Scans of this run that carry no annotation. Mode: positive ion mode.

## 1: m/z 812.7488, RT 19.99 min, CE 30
693.1827; 18 / 565.3094; 17 / 94.9631; 17 / 88.1119; 100.

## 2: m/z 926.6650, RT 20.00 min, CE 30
688.4971; 69 / 650.8915; 67 / 633.4302; 70 / 632.4106; 79 / 587.5061; 100 / 577.3666; 83 / 576.3602; 69.

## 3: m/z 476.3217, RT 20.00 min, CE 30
374.3430; 32 / 249.1660; 32 / 170.1061; 33 / 102.1276; 61 / 88.1121; 100 / 74.0965; 33.

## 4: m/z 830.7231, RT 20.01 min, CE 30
642.8667; 49 / 249.1989; 51 / 241.1646; 54 / 184.0738; 100 / 105.0702; 52 / 95.0856; 53 / 93.0698; 52.

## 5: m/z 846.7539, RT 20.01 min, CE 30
606.8319; 100 / 402.9395; 100 / 225.3841; 89 / 136.4722; 89 / 100.7834; 94.

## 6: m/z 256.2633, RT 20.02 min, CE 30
256.2631; 100 / 194.0096; 17 / 60.9832; 9.

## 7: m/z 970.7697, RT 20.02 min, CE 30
421.5148; 100 / 178.8516; 98 / 169.1232; 91 / 142.5236; 100 / 114.3999; 94.

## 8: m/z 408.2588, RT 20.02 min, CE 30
310.7396; 73 / 195.1233; 100 / 132.0320; 73 / 99.0437; 65 / 88.1117; 94 / 54.9240; 70.

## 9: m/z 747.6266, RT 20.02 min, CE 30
747.6331; 100 / 441.9075; 27 / 316.6836; 32 / 233.8157; 26 / 200.2462; 29 / 133.0868; 40 / 114.0616; 31 / 89.0599; 50.

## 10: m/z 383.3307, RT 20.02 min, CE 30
383.3308; 100 / 332.1100; 14 / 88.1118; 17 / 60.8859; 14.

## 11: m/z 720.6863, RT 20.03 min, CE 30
480.2674; 100 / 75.9076; 98.

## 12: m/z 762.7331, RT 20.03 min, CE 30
88.1119; 100.

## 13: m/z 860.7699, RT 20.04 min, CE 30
470.5027; 24 / 347.8837; 23 / 300.6705; 27 / 184.0740; 41 / 126.9171; 21 / 102.1277; 100.

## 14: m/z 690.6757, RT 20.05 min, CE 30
505.8486; 73 / 305.7828; 71 / 263.2370; 90 / 95.0849; 89 / 88.1118; 100 / 83.0856; 88.

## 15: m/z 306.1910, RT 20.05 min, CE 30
267.6409; 81 / 208.0865; 86 / 205.3987; 88 / 201.7039; 88 / 120.4624; 87 / 113.2375; 100 / 102.7365; 89 / 91.6938; 83 / 86.8558; 86 / 84.6112; 92 / 50.4341; 97.

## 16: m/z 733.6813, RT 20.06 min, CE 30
191.6748; 12 / 172.0065; 11 / 149.4471; 11 / 115.3489; 13 / 113.7673; 14 / 103.2970; 14 / 88.3948; 11 / 88.1119; 100.

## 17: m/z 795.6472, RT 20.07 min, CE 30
795.6485; 100 / 622.4877; 5 / 569.4552; 8 / 547.4772; 8 / 212.1928; 5 / 184.0725; 6 / 167.8337; 5.

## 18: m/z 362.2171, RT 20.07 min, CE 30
335.0544; 42 / 256.7490; 51 / 249.2365; 53 / 248.7712; 47 / 149.0402; 48 / 111.9006; 41 / 102.9372; 43 / 88.1122; 100 / 83.0906; 45.

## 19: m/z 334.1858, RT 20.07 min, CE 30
158.9296; 60 / 113.0600; 71 / 97.0649; 100 / 86.1136; 58.

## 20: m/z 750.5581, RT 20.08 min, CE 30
437.3652; 4 / 88.1119; 100.

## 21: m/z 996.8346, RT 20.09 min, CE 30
589.5508; 6 / 311.3149; 8 / 310.3102; 100 / 307.2990; 5.

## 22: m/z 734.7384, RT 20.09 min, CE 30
705.4199; 29 / 294.7501; 32 / 102.1274; 31 / 88.1122; 100.

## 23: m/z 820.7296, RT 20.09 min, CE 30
160.6114; 100 / 157.7072; 96 / 126.8483; 86 / 90.5043; 94.

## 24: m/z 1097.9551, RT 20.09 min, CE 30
572.5919; 82 / 493.2238; 72 / 184.0728; 100 / 115.2510; 75.

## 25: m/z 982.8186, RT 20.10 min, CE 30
765.7201; 39 / 592.0535; 32 / 589.5609; 44 / 576.5439; 69 / 575.5422; 64 / 310.3105; 100 / 197.9837; 29 / 118.0468; 30 / 114.1476; 29.

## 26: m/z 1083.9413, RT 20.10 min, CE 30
683.6230; 100 / 401.8727; 99 / 388.6692; 99 / 262.0439; 99 / 206.9303; 82.

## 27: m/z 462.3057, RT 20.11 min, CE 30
139.6393; 18 / 102.1275; 63 / 88.1120; 100 / 86.0415; 16.

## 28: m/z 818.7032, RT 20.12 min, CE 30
575.4949; 55 / 574.4874; 80 / 573.4894; 37 / 548.4774; 68 / 547.4611; 100 / 520.4517; 69 / 408.9201; 30 / 184.0710; 31 / 109.1007; 78 / 96.0889; 35 / 95.0854; 58.

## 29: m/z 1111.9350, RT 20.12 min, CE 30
764.8121; 18 / 617.5483; 100 / 182.8993; 16 / 159.1120; 17.

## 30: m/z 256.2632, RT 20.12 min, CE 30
256.2633; 100 / 100.0908; 9 / 61.9767; 8 / 61.8864; 10.

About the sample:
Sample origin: Caenorhabditis elegans
Instrument: Thermo Orbitrap ID-X Tribrid
Medium: NGM plates with OP50, 51 mM NaCl
Material: whole worms (day 1 adults)
Genotype: osm-8(dr170) mutant
Time: day 1 adult
Method: positive mode lipidomics, C18
Sample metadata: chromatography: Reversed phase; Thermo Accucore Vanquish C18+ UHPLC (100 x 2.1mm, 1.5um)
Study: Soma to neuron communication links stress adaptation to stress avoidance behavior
